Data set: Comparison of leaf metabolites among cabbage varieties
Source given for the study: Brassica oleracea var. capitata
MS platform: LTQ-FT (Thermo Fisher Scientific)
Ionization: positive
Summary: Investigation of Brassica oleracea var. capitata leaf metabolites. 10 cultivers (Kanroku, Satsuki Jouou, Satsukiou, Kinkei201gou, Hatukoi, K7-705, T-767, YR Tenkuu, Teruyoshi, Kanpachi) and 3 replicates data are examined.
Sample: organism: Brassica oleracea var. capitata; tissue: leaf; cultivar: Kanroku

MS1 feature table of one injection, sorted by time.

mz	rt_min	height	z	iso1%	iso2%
236.184	18.21	4.9e4	-	-	-
386.041	18.21	1.9e4	-	-	-
811.440	18.24	4.7e3	-	-	-
811.880	18.27	4.7e3	-	-	-
224.185	18.30	1.7e4	-	-	-
376.021	18.30	6.6e3	-	-	-
947.381	18.33	2.0e4	-	-	-
355.094	18.33	1.8e4	-	-	-
198.185	18.33	1.2e4	-	-	-
610.296	18.33	1.2e4	-	-	-
810.938	18.33	1.1e4	-	-	-
355.099	18.36	3.2e4	-	-	-
551.351	18.36	1.8e4	-	-	-
239.212	18.36	8.1e3	-	-	-
458.125	18.41	2.6e4	-	-	-
142.097	18.41	9.5e3	-	-	-
344.116	18.43	4.5e4	-	-	-
610.211	18.43	1.7e4	-	-	-
610.306	18.43	7.9e3	-	-	-
741.220	18.46	4.1e4	-	-	-
324.207	18.46	1.4e4	-	-	-
818.913	18.46	1.4e4	-	-	-
380.038	18.46	1.0e4	-	-	-
406.164	18.49	1.9e4	-	-	-
224.185	18.49	1.3e4	-	-	-
1140.655	18.49	1.3e4	-	-	-
223.529	18.49	8.1e3	-	-	-
223.532	18.52	1.2e4	-	-	-
810.954	18.52	9.1e3	-	-	-
266.226	18.52	6.7e3	-	-	-
472.202	18.63	3.6e4	-	-	-
513.114	18.66	1.4e4	-	-	-
991.139	18.66	1.3e4	-	-	-
400.122	18.69	2.9e4	-	-	-
1049.452	18.69	2.5e4	2	114	-
549.041	18.69	1.9e4	-	-	-
1118.765	18.69	9.3e3	-	-	-
1102.741	18.69	6.9e3	-	-	-
574.024	18.72	2.4e4	-	-	-
382.029	18.72	1.8e4	-	-	-
